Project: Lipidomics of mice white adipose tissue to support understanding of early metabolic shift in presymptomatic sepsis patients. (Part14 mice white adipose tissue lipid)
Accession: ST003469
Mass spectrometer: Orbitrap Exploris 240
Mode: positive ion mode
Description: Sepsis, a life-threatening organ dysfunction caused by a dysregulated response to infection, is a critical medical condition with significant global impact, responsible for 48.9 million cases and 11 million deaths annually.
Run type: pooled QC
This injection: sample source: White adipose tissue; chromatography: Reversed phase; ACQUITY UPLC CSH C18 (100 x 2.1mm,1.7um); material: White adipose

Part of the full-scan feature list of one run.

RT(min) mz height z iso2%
13.95 1221.490 1.3e7 - -
13.95 1223.529 1.2e7 1 -
13.95 1117.242 9.6e6 1 79
13.96 1136.253 2.7e7 1 -
13.97 1192.316 2.1e7 1 31
13.97 1191.316 1.6e7 - -
13.97 1190.315 1.3e7 - -
13.98 801.685 1.4e7 1 18
13.99 1040.336 1.0e9 1 95
13.99 1096.399 3.7e7 1 95
13.99 1237.178 2.5e7 1 71
13.99 1292.240 2.0e7 1 -
13.99 1236.177 1.9e7 - -
13.99 1068.366 1.1e7 1 101
14.00 1057.277 4.5e7 1 56
14.00 1056.276 4.2e7 - -
14.00 1114.343 1.3e7 1 -
14.00 1386.194 1.2e7 1 -
14.00 1390.192 1.2e7 - -
14.00 1444.257 1.1e7 1 -
14.00 1112.339 1.0e7 1 -
14.01 860.326 6.6e7 1 66
14.03 1204.239 1.3e7 1 85
14.04 1176.210 1.9e8 1 -
14.04 1232.273 5.1e7 1 -
14.04 1208.300 9.0e6 - -
14.05 1074.288 4.6e7 1 93
14.05 1130.350 1.9e7 1 105
14.12 1116.243 1.5e8 1 107
14.12 732.614 3.5e7 1 15
14.12 1172.306 2.9e7 1 -
14.12 1134.254 1.2e7 - -
14.13 1206.300 1.6e7 1 -
14.14 996.310 1.2e8 1 92
14.14 1326.228 2.5e7 1 -
14.14 664.624 1.6e7 1 -
14.14 1382.290 1.1e7 1 -
14.16 1176.210 1.1e8 1 -
14.16 1232.273 3.6e7 1 -
14.17 832.241 4.8e7 1 67
14.17 1266.260 2.4e7 1 -
14.17 1269.260 2.3e7 1 33
14.17 1225.301 1.2e7 1 83
14.18 966.226 4.2e7 1 87
14.18 736.543 2.3e7 - -
14.18 1385.290 1.2e7 - -
14.19 816.300 1.6e7 1 60
14.20 1336.403 1.1e7 1 -
14.22 1294.365 1.5e9 1 -
14.22 1351.428 1.4e8 1 88
14.22 1350.427 1.1e8 - -
14.22 202.078 2.9e7 1 -
14.22 1317.294 1.9e7 1 46
14.22 1296.203 1.2e7 1 41
14.22 1315.293 1.1e7 1 -
14.22 1294.165 1.1e7 1 -
14.22 1294.567 9.8e6 1 -
14.23 1322.397 2.0e7 1 -
14.25 815.700 2.4e7 1 13
14.28 619.527 1.7e7 1 9
14.28 614.572 1.3e7 1 -
14.29 1057.276 3.5e7 1 59
14.29 1056.275 3.2e7 - -
14.31 1114.355 8.8e8 1 105
14.31 1170.417 4.8e7 1 -
14.31 202.078 1.9e7 - -
14.31 1144.385 1.2e7 1 31
14.31 1142.384 1.1e7 1 -
14.31 1157.394 1.0e7 1 61
14.31 1156.394 8.6e6 - -
14.33 1188.364 1.0e7 - -
14.35 1130.295 2.5e7 1 98
14.42 934.345 6.2e7 1 72
14.42 1266.261 2.5e7 1 -
14.43 1206.293 1.5e7 1 -
14.44 1396.411 1.8e7 1 -
14.45 1424.446 9.8e7 1 -
14.46 1368.384 1.0e9 1 -
14.46 1071.329 4.0e7 1 58
14.46 1070.329 3.5e7 - -
14.46 1056.276 1.5e7 1 99
14.46 202.078 1.2e7 1 -
14.46 1369.165 1.0e7 1 82
14.46 1410.424 1.0e7 1 -
14.56 906.259 3.2e7 - -
14.56 907.260 2.9e7 1 49
14.57 1322.323 1.1e7 1 -
14.59 1244.436 4.6e7 1 -
14.59 202.078 1.9e7 1 -
14.59 890.319 1.2e7 1 78
14.59 1325.322 1.1e7 1 36
14.61 1188.374 5.8e8 1 -
14.61 1216.402 1.1e7 1 98
14.63 1206.303 2.3e7 1 80
14.63 1262.367 9.2e6 1 100
14.64 1205.315 1.6e7 - -
14.64 1204.314 1.2e7 - -
14.68 1442.403 5.8e8 1 -
14.70 1498.465 1.0e7 1 -
14.75 1144.347 3.6e7 1 -
14.77 1008.364 4.5e7 1 86
14.79 647.559 9.7e6 1 11
14.80 1459.233 1.3e7 1 95
14.81 1458.232 8.8e6 - -
14.83 1206.293 1.2e7 1 -
14.84 202.078 1.3e7 1 -
14.85 1262.393 3.7e8 1 -
14.85 1318.455 3.6e7 1 -
14.90 980.278 1.4e7 1 85
14.95 1308.217 1.8e7 1 -
14.96 699.596 2.0e7 1 14
14.96 772.685 1.9e7 1 16
14.96 721.578 9.2e6 1 15
14.99 1218.366 1.9e7 1 -
15.05 1082.383 3.6e7 1 93
15.08 1336.412 2.0e8 1 -
15.08 1392.474 2.3e7 1 -
15.18 1054.297 1.2e7 1 100
15.22 1292.385 9.3e6 1 -
15.29 1410.431 1.5e8 1 -
15.29 1466.493 1.9e7 1 -
15.31 1156.401 2.3e7 1 106
15.44 878.256 1.0e7 2 -
15.48 1484.450 6.7e7 1 -
15.54 1230.421 1.4e7 1 -
15.59 915.266 1.6e7 2 -
15.74 952.776 4.2e7 2 -
15.74 952.276 2.1e7 - -
15.74 1304.440 9.9e6 1 -
15.88 989.785 3.6e7 2 -
15.88 989.285 1.8e7 - -
15.90 896.770 1.2e7 1 25
16.01 1026.794 2.5e7 2 -
16.01 1026.294 1.2e7 - -
16.13 1063.303 9.1e6 2 -
16.17 872.770 1.3e7 1 22
16.18 898.786 1.6e7 1 31
16.43 874.786 1.0e7 1 23
